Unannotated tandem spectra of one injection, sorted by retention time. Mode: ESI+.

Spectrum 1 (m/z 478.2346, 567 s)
++++ (>60%): 204.097,258.240,215.145,272.938,352.070,415.253,192.104,329.122,432.979,476.275,228.112,458.292. +++ (25-60%): 441.303,476.319,476.356,226.942,222.076,355.176.

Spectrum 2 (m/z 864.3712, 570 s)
++++ (>60%): 575.316,532.305. +++ (25-60%): 560.291,548.297,226.949,847.538,574.318,273.217,187.149,149.128,862.546,438.290,522.597,846.524,287.234,425.290,533.313,837.537,556.311,781.500,320.869,422.456.

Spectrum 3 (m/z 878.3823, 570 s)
++++ (>60%): 604.322. +++ (25-60%): 605.328,875.520. ++ (5-25%): 530.276,572.298,606.333,226.946,856.529,339.237,874.502,857.525,189.134,458.305,586.302,876.525,425.264,467.311,546.296,145.100,546.352,282.072,355.232.

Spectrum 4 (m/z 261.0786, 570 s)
++++ (>60%): 259.075,259.287,48.001,178.964. +++ (25-60%): 143.947.

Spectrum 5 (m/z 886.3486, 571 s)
++++ (>60%): 426.276,815.503. +++ (25-60%): 522.595,427.278,263.152,467.539,858.524,884.514,226.954,317.159,413.272,836.076,884.671,193.148,574.352,845.478,357.225,409.279,486.253,754.389,153.046,211.107.

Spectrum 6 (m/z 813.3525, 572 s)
++++ (>60%): 495.283,811.498,559.264,537.168. +++ (25-60%): 265.961,809.550,455.279,496.306,157.108,242.933,370.222,405.361,449.226,373.115,498.910,584.814,255.210,537.289,159.114,512.274,522.343,540.314.

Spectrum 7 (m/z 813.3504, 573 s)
++++ (>60%): 811.491. +++ (25-60%): 226.946,540.313,259.203,653.474. ++ (5-25%): 810.492,651.447,185.038,315.109,474.960,336.256,495.295,425.192,524.314,267.140,630.466,215.139,450.344,226.996,335.246,337.276,319.187.

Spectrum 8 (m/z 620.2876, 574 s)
++++ (>60%): 618.422,617.923. +++ (25-60%): 523.222,317.051,579.278,219.212,491.255,174.083,424.790,315.054,521.218,460.360,617.381,522.330,587.391,524.260,617.211,560.545,333.060,133.079,352.895,423.237.

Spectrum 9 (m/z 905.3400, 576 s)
++++ (>60%): 861.524. +++ (25-60%): 862.529,435.248. ++ (5-25%): 863.532,436.254,297.216,831.519,864.531,817.537,903.555. + (<5%): 451.242,877.521,479.237,818.538,480.248,832.521,425.266,498.266,448.252,453.261,454.270,449.260.

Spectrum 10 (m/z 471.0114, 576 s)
++++ (>60%): 172.114. +++ (25-60%): 468.536,469.290. ++ (5-25%): 116.050,286.037,265.955,138.132,342.687,467.535,428.280,439.478,218.068,461.433,403.197,453.750,149.131,174.107,315.162,282.109,319.184,432.399,305.123.

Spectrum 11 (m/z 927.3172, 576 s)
++++ (>60%): 471.245,473.238. +++ (25-60%): 522.596,472.245,379.182,906.523,458.271,861.490,862.525,486.228,905.504,925.654,923.500,884.522,924.503,172.120,245.146,288.928,924.728,924.579,256.216,496.292.

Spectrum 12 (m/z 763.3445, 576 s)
++++ (>60%): 495.286,601.442,509.264,496.298,586.464,761.484,335.254,447.255. +++ (25-60%): 228.161,311.260,497.352,161.134,251.193,749.493,173.132,193.087,202.133,218.924,701.452,718.962,149.126,214.116.

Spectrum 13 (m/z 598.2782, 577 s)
++++ (>60%): 595.376. +++ (25-60%): 596.419,596.377,497.747. ++ (5-25%): 306.936,516.268,380.263,587.387,556.309,582.464,283.260,253.767,401.306,488.318,391.402,554.264,595.918,311.257,582.286,285.243,553.431.

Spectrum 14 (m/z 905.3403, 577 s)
++++ (>60%): 861.526. +++ (25-60%): 862.531,435.249. ++ (5-25%): 863.529,436.250,297.218,864.532,832.515,451.246,831.513,177.014. + (<5%): 448.252,452.249,479.238,817.531,453.265,877.526,454.265,447.260,861.770,819.535,902.536.

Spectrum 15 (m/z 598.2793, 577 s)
++++ (>60%): 595.371,595.923. +++ (25-60%): 596.382,588.411,587.897,114.123,161.142,173.085,461.776,339.205,198.141,301.143,568.285,169.101,587.393,426.314,438.329,521.318,586.390,437.230,430.901. ++ (5-25%): 464.250.

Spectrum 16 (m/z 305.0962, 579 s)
++++ (>60%): 303.104. +++ (25-60%): 128.952,265.210,148.122,249.136,173.065,173.135,212.234,219.859,238.907,303.148,168.819,242.888,124.120.

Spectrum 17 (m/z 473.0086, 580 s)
++++ (>60%): 471.104. +++ (25-60%): 172.115. ++ (5-25%): 268.022,116.051,288.034. + (<5%): 469.768,471.306,262.150,470.284,454.230,471.357,134.998,336.931,441.275,470.048,117.050,360.880,415.282,307.101,438.213,218.066,320.862.

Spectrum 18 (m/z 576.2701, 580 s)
++++ (>60%): 405.231,565.396,574.445,210.123,395.314,569.322,493.823,152.081,357.332,574.286,361.119,532.013,566.901,144.074,545.787,339.092,546.708,573.281,574.407. +++ (25-60%): 239.147,371.162,559.487.

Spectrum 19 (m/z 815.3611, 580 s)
++++ (>60%): 813.511. +++ (25-60%): 559.278. ++ (5-25%): 495.289,610.917,337.267,261.113,604.873,199.134,248.282,219.175,297.141,335.262,537.304,270.115,313.301,539.261,149.097,246.942,473.324,542.320,560.321,192.107.

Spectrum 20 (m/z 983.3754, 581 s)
++++ (>60%): 681.341,979.685,821.530,926.486,981.554. +++ (25-60%): 682.353,705.331,914.540,373.270,519.292,566.930,706.351,641.782,947.517,209.043,123.120,347.104,226.955,711.269,928.504,336.259,463.274.

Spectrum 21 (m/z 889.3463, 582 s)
++++ (>60%): 463.240,481.253,419.252,530.287,572.295,226.948,459.269,573.298. +++ (25-60%): 887.550,297.220,273.220,464.254,618.339,872.532,274.227,165.126,400.163,573.239,887.344,461.282,576.332,153.091.

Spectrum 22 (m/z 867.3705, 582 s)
++++ (>60%): 441.261. +++ (25-60%): 427.281,442.262,379.265. ++ (5-25%): 423.252,122.100,380.266,159.112,424.259,153.056,428.276,273.217,425.259,378.243,757.495,865.365,299.243,399.268,795.395,365.221,232.060,287.239.

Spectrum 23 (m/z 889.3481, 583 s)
++++ (>60%): 419.249,463.245,441.262,572.297,530.293,573.307,887.546. +++ (25-60%): 886.549,481.251,618.346,522.595,459.266,465.248,273.219,297.216,442.258,556.294,885.536,405.217,482.260,466.532,427.281.

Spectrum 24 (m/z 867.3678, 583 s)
++++ (>60%): 441.260. +++ (25-60%): 427.281,442.264,273.219,423.252. ++ (5-25%): 405.240,379.260,189.167,257.222,377.249,443.257,274.223,490.261,205.156,508.264,865.628,256.217,255.213,409.269,466.533,378.238,397.273.

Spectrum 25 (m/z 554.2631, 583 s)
++++ (>60%): 551.355. +++ (25-60%): 552.364,216.923,272.192,521.289,254.137,214.151,215.989,551.847,354.886,551.604,395.744,437.249,156.084,547.343,417.237,102.065,418.913,422.885,485.280. ++ (5-25%): 355.378,492.230.

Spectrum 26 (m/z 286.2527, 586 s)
++++ (>60%): 284.291. +++ (25-60%): 284.330,215.201,93.031,216.128,244.269,236.186. ++ (5-25%): 283.221,247.130,268.330,243.878,248.241,207.097,226.251,283.995,155.142,284.250.

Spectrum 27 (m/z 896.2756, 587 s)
++++ (>60%): 461.167,226.951,893.543,894.551,389.218,422.372,829.528,362.936,626.233,351.104,639.428,791.501. +++ (25-60%): 892.550,875.496,651.180,851.480,327.237,419.212,459.201,274.225,299.071,819.505.

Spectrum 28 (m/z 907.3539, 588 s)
++++ (>60%): 903.587,889.549. +++ (25-60%): 294.939,490.252,905.551,226.957,362.929,480.252,229.196,466.534,373.901,904.575,443.288,608.485,273.224,447.277,545.285,249.113,860.544,841.548,267.164,256.211.

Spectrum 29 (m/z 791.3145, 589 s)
++++ (>60%): 789.507. ++ (5-25%): 226.951,517.275,788.491,516.260,521.323,533.270,627.448,501.282,531.241,727.461,312.265,401.115,761.383,333.228,353.217,313.270,500.236,273.216,787.577,776.374,95.098.

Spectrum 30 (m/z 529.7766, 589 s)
++++ (>60%): 521.387,527.391,235.172,113.131. +++ (25-60%): 421.228,133.086,199.123,333.235,395.227,262.874,487.374,526.290,344.107,394.910,320.177,177.108,275.194,426.273,527.829,141.978,419.236,527.477.

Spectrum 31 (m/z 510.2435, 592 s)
++++ (>60%): 508.580. +++ (25-60%): 507.322. ++ (5-25%): 508.330,469.746,502.366,499.851,349.186,373.716,242.280,455.316,102.065,500.366,500.851,273.948,507.861,426.279,500.766,455.694,172.117,373.212,507.800,374.876.

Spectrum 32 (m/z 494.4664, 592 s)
++++ (>60%): 492.343. ++ (5-25%): 226.949,492.550,270.312,219.120,288.923,133.085,457.114,362.926,198.119,242.284,236.116,243.129,366.218,394.136,457.352,428.210,490.256,349.160,491.534,492.077,257.243.

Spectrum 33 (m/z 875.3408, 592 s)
++++ (>60%): 522.606,831.539,872.601,471.106,370.158,269.194,537.332,362.917,473.100,559.251,281.151,747.464,299.067,654.392,843.320,833.612,184.884,283.076,232.986,305.109,587.335,828.896.

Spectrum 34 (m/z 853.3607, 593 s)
++++ (>60%): 273.219. +++ (25-60%): 274.222. ++ (5-25%): 255.209,835.520,201.159,121.101,271.207,770.465,260.111,275.227,561.291,177.128,517.259,850.525,226.955,189.129,498.267,533.261,759.518,599.384,191.146,620.406.

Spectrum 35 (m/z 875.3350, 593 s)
++++ (>60%): 226.949,873.529,471.101,872.634,829.569,847.519,669.188,549.261,829.498,872.540,602.342,871.511. +++ (25-60%): 455.284,492.216,382.846,294.941,385.244,615.328,653.993,456.292,854.536,741.543.

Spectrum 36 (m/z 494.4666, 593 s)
++++ (>60%): 492.346. +++ (25-60%): 492.549. ++ (5-25%): 226.954,111.123,288.916,335.187,270.315,294.957,491.304,494.461,171.060,373.213,254.282,470.157,243.276,302.053,398.355,425.889,463.271,242.282,389.242,477.394.

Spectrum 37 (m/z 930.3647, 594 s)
++++ (>60%): 884.508. +++ (25-60%): 885.515,886.510,147.083. ++ (5-25%): 135.003,927.607,209.069,347.268,465.294,535.264,273.218,429.164,864.780,890.659,453.252,507.438,513.273,259.057,589.320,662.365,889.617,504.238.

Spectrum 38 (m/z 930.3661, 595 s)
++++ (>60%): 884.509,885.512. +++ (25-60%): 791.535,886.511,928.547,545.300,523.601,522.593,926.540. ++ (5-25%): 395.227,228.161,899.897,387.304,614.295,927.536,257.234,555.353,394.278,226.947,792.392,147.124,462.187.

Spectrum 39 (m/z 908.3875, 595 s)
++++ (>60%): 490.256,273.221,548.296,594.341. +++ (25-60%): 891.559,595.350,491.261,508.300,862.520,890.557,905.530,274.225,472.236. ++ (5-25%): 509.275,256.210,549.306,446.272,616.331,464.304,510.276,522.598,492.271.

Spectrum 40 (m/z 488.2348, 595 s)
++++ (>60%): 447.253,485.787,486.453,358.262,319.132,479.321,320.181,395.235,486.347,477.342,232.121,427.194. +++ (25-60%): 184.063,210.109,420.178,112.119,302.111,485.283,478.337,133.084,485.847,288.915.

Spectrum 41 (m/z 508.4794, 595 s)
++++ (>60%): 506.555,210.109,453.224,331.187,455.257,351.183,419.221,153.049,441.217,468.832,263.091,440.360,254.148,298.160,465.800,475.278,504.474,117.091,373.197,166.089,383.188,185.155.

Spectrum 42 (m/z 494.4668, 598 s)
++++ (>60%): 492.544. +++ (25-60%): 158.960,288.915,226.950,491.311,97.107,155.144,464.275,455.311,371.786,463.267,227.950,492.292,133.978,221.119,270.310,187.052,443.232,163.135,204.041,464.751,244.966.

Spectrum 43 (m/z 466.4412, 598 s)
++++ (>60%): 464.303,464.781,463.269,463.763,223.133. +++ (25-60%): 379.918,423.222,157.110,226.954,447.305,270.301,451.253,227.200,145.110,166.092,381.160,220.032,263.869,463.221,176.021,403.365,406.460.

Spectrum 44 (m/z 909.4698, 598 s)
++++ (>60%): 634.870,226.951,747.495,462.288,907.544,907.604,631.311. +++ (25-60%): 503.258,583.281,274.221,657.324,411.470,519.247,771.519,792.966,905.664,907.482,298.214,359.180,533.201,603.341,218.047.

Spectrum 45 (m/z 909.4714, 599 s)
++++ (>60%): 522.591,905.510,770.843,905.706,905.561. +++ (25-60%): 702.864,658.358,362.922,226.951,777.578,508.262,906.527,494.571,907.551,625.481,456.833,627.273,365.221,778.593,887.439,904.682,566.892.

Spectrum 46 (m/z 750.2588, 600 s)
++++ (>60%): 709.379. +++ (25-60%): 711.377,710.381. ++ (5-25%): 712.384,677.296,587.468,747.870,158.964,313.267,411.184,473.236,432.259,709.495,189.162,425.287,455.320,174.002,256.220,622.543,147.116,437.283,631.406.

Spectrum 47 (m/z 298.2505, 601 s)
++++ (>60%): 296.191,113.131,184.884,252.879,296.225,257.240,230.871,258.275,237.190,283.234.

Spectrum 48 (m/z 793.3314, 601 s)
++++ (>60%): 517.274. ++ (5-25%): 518.275,519.281,790.508,791.527,789.508,497.295,522.595,485.334,95.092,267.160,533.270,485.759,245.190,209.161,260.217,213.125,348.298,149.137,519.116,496.312,582.993.

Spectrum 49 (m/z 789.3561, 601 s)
++++ (>60%): 517.274. ++ (5-25%): 333.244,518.285,334.243,495.291,610.453,161.128,91.057,787.505,241.199,226.954,159.116,185.134,201.121,239.242,135.118,347.055,609.446,185.042,243.078,631.429,217.196.

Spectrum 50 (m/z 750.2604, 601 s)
++++ (>60%): 709.376. +++ (25-60%): 711.380,710.380. ++ (5-25%): 712.374,746.871,226.948,159.115,623.264,197.131,709.736,136.117,695.388,308.186,214.151,259.207,294.929,494.570,520.559,589.478,171.060,455.316,134.056.

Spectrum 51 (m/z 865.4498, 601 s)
++++ (>60%): 794.486,793.485. +++ (25-60%): 517.278,795.483,863.519,518.278. ++ (5-25%): 273.216,519.284,862.536,242.159,796.494,268.107,821.391,348.198,161.136,794.627,531.305,861.677,257.218,528.232,416.251,434.293.

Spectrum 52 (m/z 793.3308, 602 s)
++++ (>60%): 517.277. +++ (25-60%): 518.278. ++ (5-25%): 333.240,519.279,790.488. + (<5%): 477.293,334.243,791.547,299.200,311.255,147.111,161.134,243.079,789.508,495.292,495.310,332.230,729.448,175.152,201.040,226.950,496.285.

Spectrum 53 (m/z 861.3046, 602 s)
++++ (>60%): 793.486. +++ (25-60%): 794.484,859.533. ++ (5-25%): 517.276,548.293,273.218,518.287,795.491,490.254,858.550,491.265,274.224,418.263,508.270,796.486,226.952,520.302,574.323,522.581,857.517,815.452,258.122.

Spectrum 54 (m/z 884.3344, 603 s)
++++ (>60%): 881.531,441.263,881.612,459.271. +++ (25-60%): 835.492,522.594,882.534,275.235,442.267,256.212,361.207,257.223,187.152,347.191,473.293,207.108,441.311,483.320,878.618,185.047,273.229,385.204.

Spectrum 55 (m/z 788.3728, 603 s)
++++ (>60%): 517.276. +++ (25-60%): 333.242. ++ (5-25%): 259.205,518.277,609.452,334.246,161.133,785.537,610.460,786.039,243.952,786.493,105.072,241.197,215.180,515.239,337.284,340.305,403.298,498.316,709.354,185.058.

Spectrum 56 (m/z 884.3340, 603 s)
++++ (>60%): 459.273. +++ (25-60%): 881.536. ++ (5-25%): 460.272,817.529,109.101,881.616,426.278,882.560,568.269,441.259,816.496,442.251,97.107,882.604,494.553,275.236,473.112,471.110,523.593,545.295,147.118,863.528.

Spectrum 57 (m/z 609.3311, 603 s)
++++ (>60%): 333.240,145.103. +++ (25-60%): 607.470,163.143,259.202,335.254,257.191,606.469,265.968,301.173,135.113,203.143,364.195,577.136,131.086,297.222,605.424. ++ (5-25%): 152.122,273.069,175.144,591.438,260.203.

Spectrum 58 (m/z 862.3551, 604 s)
++++ (>60%): 793.483,490.256,273.219. +++ (25-60%): 794.485,491.260,548.300,508.271,859.539. ++ (5-25%): 472.243,860.536,492.257,518.274,589.324,192.057,549.294,177.130,860.663,315.228,446.273,546.280,362.924,255.208.

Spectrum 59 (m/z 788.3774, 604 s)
++++ (>60%): 517.276. +++ (25-60%): 333.242,259.205,495.285. ++ (5-25%): 609.449,313.269,334.245,107.088,786.531,335.251,176.116,786.554,129.982,331.220,286.993,441.299,779.392,243.219,785.486,241.195,611.450,612.476.

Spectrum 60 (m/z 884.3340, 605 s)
++++ (>60%): 881.530,522.587,882.587,815.529,226.946. +++ (25-60%): 257.224,460.279,821.566,612.298,835.480,718.502,755.426,593.290,817.545,836.499,198.119,819.919,801.957,818.558,351.256,373.119,607.302.

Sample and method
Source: Cyanobacteria
Instrument: maXis
Preparation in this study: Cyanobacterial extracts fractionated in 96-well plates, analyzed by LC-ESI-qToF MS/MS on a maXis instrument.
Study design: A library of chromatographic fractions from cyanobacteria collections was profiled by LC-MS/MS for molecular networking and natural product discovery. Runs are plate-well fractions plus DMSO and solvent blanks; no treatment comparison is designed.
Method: LC-ESI-qToF MS/MS, maXis
Title: Cyanobacteria
